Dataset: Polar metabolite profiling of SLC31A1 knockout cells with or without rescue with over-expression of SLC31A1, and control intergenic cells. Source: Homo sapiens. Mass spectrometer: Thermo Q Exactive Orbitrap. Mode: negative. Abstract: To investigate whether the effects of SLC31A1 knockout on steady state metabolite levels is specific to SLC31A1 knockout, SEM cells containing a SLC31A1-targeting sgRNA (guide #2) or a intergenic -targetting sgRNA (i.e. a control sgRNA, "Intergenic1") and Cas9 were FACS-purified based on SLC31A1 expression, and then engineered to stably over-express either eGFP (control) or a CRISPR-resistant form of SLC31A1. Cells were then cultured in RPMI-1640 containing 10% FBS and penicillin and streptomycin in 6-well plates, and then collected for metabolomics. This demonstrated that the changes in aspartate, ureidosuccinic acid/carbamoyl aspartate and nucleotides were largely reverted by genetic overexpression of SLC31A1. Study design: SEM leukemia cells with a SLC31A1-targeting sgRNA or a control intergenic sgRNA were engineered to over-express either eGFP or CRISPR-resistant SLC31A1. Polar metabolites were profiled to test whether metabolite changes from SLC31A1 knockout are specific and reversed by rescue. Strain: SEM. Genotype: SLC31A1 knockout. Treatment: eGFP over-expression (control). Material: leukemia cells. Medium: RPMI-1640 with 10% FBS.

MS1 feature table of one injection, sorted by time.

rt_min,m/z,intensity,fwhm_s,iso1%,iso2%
1.46,150.031,3.1e5,6,-,-
1.46,178.062,3.0e5,5,-,-
1.49,96.977,7.3e5,29,-,-
1.57,819.519,1.2e6,11,47,-
1.57,123.902,8.2e5,51,-,-
1.57,125.900,3.8e5,11,-,-
1.57,465.305,3.5e5,11,-,-
1.57,907.534,3.1e5,10,-,-
1.59,865.504,3.2e6,10,60,-
1.59,812.546,1.2e6,14,-,-
1.59,909.551,1.0e6,14,-,-
1.59,911.566,9.6e5,11,49,-
1.59,821.534,4.8e5,11,-,-
1.59,839.565,4.5e5,8,-,-
1.59,814.560,3.5e5,10,-,-
1.59,465.341,3.2e5,8,-,-
1.62,883.535,3.6e6,14,53,-
1.62,834.530,3.1e6,14,75,-
1.62,747.520,3.0e6,14,-,-
1.62,836.545,2.8e6,16,51,-
1.62,945.355,1.4e6,10,48,-
1.62,861.551,1.4e6,17,56,-
1.62,473.283,1.3e6,10,26,-
1.62,810.530,1.2e6,16,37,-
1.62,775.551,1.2e6,16,66,26
1.62,842.556,1.1e6,13,60,-
1.62,892.571,1.0e6,13,-,-
1.62,749.532,9.1e5,16,-,-
1.62,761.516,7.1e5,13,64,-
1.62,961.332,7.1e5,8,64,-
1.62,913.580,6.1e5,10,45,-
1.62,98.398,5.1e5,13,-,-
1.62,409.279,4.3e5,6,-,-
1.62,738.510,4.1e5,10,-,-
1.62,832.515,3.2e5,8,-,-
1.62,697.293,3.0e5,6,39,-
1.64,439.274,5.7e5,14,-,-
1.65,868.571,1.9e6,16,56,-
1.65,786.531,1.7e6,17,-,-
1.65,381.247,1.4e6,8,21,-
1.65,774.542,9.7e5,13,-,-
1.65,838.560,9.7e5,14,-,-
1.65,894.587,9.7e5,14,44,-
1.65,871.590,8.2e5,13,-,-
1.65,114.936,7.3e5,14,-,-
1.65,864.571,7.0e5,14,-,-
1.65,773.534,5.6e5,11,-,-
1.65,646.615,5.2e5,7,-,-
1.65,867.560,5.2e5,10,-,-
1.65,740.525,4.1e5,10,-,-
1.65,325.211,3.7e5,5,-,-
1.66,307.195,1.9e6,12,-,-
1.67,748.527,2.4e6,19,-,-
1.67,764.524,2.2e6,17,50,-
1.67,536.506,2.2e6,10,36,9
1.67,722.514,1.7e6,30,52,-
1.67,351.221,1.5e6,8,-,-
1.67,367.232,1.5e6,10,-,-
1.67,311.184,1.3e6,5,-,-
1.67,395.248,1.2e6,11,15,-
1.67,395.263,9.9e5,11,-,-
1.67,312.291,7.9e5,11,-,-
1.67,768.554,7.8e5,13,-,-
1.67,165.041,7.7e5,11,-,-
1.67,489.279,7.5e5,10,-,-
1.67,813.549,7.1e5,14,-,-
1.67,367.217,6.8e5,6,-,-
1.67,399.254,6.8e5,8,-,-
1.67,313.078,5.1e5,11,-,-
1.67,645.451,4.6e5,21,35,-
1.67,463.265,4.0e5,9,-,-
1.67,534.490,3.8e5,10,37,-
1.67,395.152,3.7e5,6,-,-
1.67,311.022,3.6e5,11,-,-
1.67,311.318,3.3e5,7,-,-
1.67,530.037,3.2e5,8,-,-
1.70,818.557,2.7e6,24,-,-
1.70,744.556,2.4e6,81,-,-
1.70,750.546,2.2e6,33,52,-
1.70,265.148,1.9e6,13,-,-
1.70,863.566,1.7e6,16,-,-
1.70,353.216,1.6e6,11,24,-
1.70,700.438,1.5e6,8,-,-
1.70,337.206,1.3e6,11,-,-
1.70,699.498,1.1e6,14,-,-
1.70,716.525,8.9e5,41,-,-
1.70,806.555,6.3e5,11,-,-
1.70,698.558,6.0e5,12,-,-
1.70,720.498,5.6e5,13,-,-
1.70,673.409,5.5e5,9,-,-
1.70,860.609,5.4e5,8,-,-
1.70,845.575,4.5e5,11,-,-
1.70,671.467,4.3e5,11,-,-
1.70,81.298,3.8e5,6,-,-
1.70,462.258,3.7e5,8,-,-
1.72,328.184,2.1e6,12,13,-
1.72,686.422,2.0e6,9,58,9
1.72,436.962,6.3e5,9,-,-
1.72,674.485,4.5e5,11,-,-
1.72,792.540,3.5e6,27,55,-
1.72,763.562,3.5e6,28,-,-
1.72,766.542,3.4e6,36,68,-
1.72,311.150,2.5e6,13,-,-
1.72,183.012,2.5e6,14,-,-
1.72,847.591,2.4e6,30,-,-
1.72,760.515,1.9e6,19,-,-
1.72,279.164,1.2e6,9,-,-
1.72,743.544,1.1e6,16,-,-
1.72,866.555,1.1e6,14,-,-
1.72,337.185,1.1e6,9,-,-
1.72,554.289,9.4e5,13,-,-
1.72,872.600,7.2e5,13,-,-
1.72,311.193,6.9e5,13,-,-
1.72,253.217,5.5e5,5,-,-
1.72,647.619,4.4e5,3,-,-
1.72,469.284,3.8e5,7,-,-
1.72,273.128,3.7e5,8,-,-
1.72,526.259,3.5e5,3,-,-
1.72,303.234,3.4e5,6,-,-
1.72,355.195,3.3e5,6,-,-
1.72,257.239,3.0e5,5,-,-
1.75,870.587,2.0e6,22,-,-
1.75,241.217,1.7e6,11,-,-
1.75,672.407,1.6e6,9,-,-
1.75,269.249,1.5e6,16,-,-
1.75,844.571,1.5e6,16,-,-
1.75,363.978,1.4e6,12,-,-
1.75,745.559,1.3e6,11,-,-
1.75,341.180,1.3e6,13,-,-
1.75,819.560,1.2e6,16,-,-
1.75,381.232,8.2e5,13,-,-
1.75,616.472,8.1e5,29,-,-
1.75,323.190,5.9e5,11,-,-
1.75,351.161,5.8e5,8,-,-
1.77,528.274,3.0e6,19,29,-
1.77,334.002,7.4e5,16,-,-
1.77,321.153,5.2e5,15,-,-
1.78,244.009,2.8e6,13,-,-
1.78,798.250,2.8e6,14,40,-
1.78,848.603,2.7e6,77,-,-
1.78,423.021,2.5e6,13,-,-
1.78,224.002,2.3e6,12,-,-
1.78,763.205,2.2e6,14,55,-
1.78,422.958,2.0e6,12,-,-
1.78,259.984,1.9e6,11,-,-
1.78,281.249,1.9e6,16,24,-
1.78,226.028,1.5e6,14,-,-
1.78,378.967,1.2e6,11,-,-
1.78,393.769,1.1e6,17,-,-
1.78,81.688,1.1e6,13,-,-
1.78,506.289,1.1e6,6,-,-
1.78,353.974,1.1e6,12,-,-
1.78,154.995,1.0e6,13,-,-
1.78,379.201,1.0e6,11,-,-
1.78,151.981,1.0e6,14,-,-
1.78,309.985,9.1e5,5,-,-
1.78,325.148,9.0e5,14,-,-
1.78,314.177,8.7e5,9,-,-
1.78,423.228,8.0e5,8,-,-
1.78,179.017,8.0e5,11,-,-
1.78,324.172,7.6e5,12,-,-
1.78,305.975,7.2e5,3,-,-
1.78,328.193,6.8e5,9,-,-
1.78,437.953,5.4e5,11,-,-
1.78,288.016,4.6e5,13,-,-
1.78,244.016,4.4e5,5,-,-
1.80,426.999,1.6e6,11,-,-
1.80,379.039,1.3e6,14,-,-
1.80,423.035,1.2e6,14,-,-
1.80,297.171,9.6e5,13,-,-
1.80,422.950,9.3e5,15,-,-
1.80,373.992,7.6e5,14,-,-
1.80,275.980,3.7e6,10,-,-
1.80,276.988,3.3e6,13,15,-
1.80,378.974,2.5e6,13,-,-
1.80,227.202,2.3e6,13,-,-
1.80,260.993,2.1e6,16,-,-
1.80,341.060,2.1e6,7,-,-
1.80,123.999,1.9e6,27,-,-
1.80,168.966,1.5e6,13,-,-
1.80,307.138,1.3e6,8,-,-
1.80,724.159,1.3e6,11,-,-
1.80,426.987,1.2e6,11,-,-
1.80,552.274,1.2e6,9,-,-
1.80,281.122,1.1e6,8,-,-
1.80,313.149,1.1e6,7,-,-
1.80,316.949,1.0e6,13,-,-
1.80,242.006,1.0e6,9,-,-
1.80,673.483,1.0e6,17,-,-
1.80,482.756,9.3e5,13,-,-
1.80,311.134,8.5e5,10,-,-
1.80,94.225,8.1e5,11,-,-
1.80,378.809,8.1e5,13,-,-
1.80,300.947,7.5e5,9,-,-
1.80,80.131,6.8e5,9,-,-
1.80,486.941,6.8e5,13,-,-
1.80,257.176,6.2e5,8,-,-
1.80,269.122,6.1e5,6,-,-
1.80,395.019,5.4e5,16,-,-
1.82,350.017,2.3e6,13,-,-
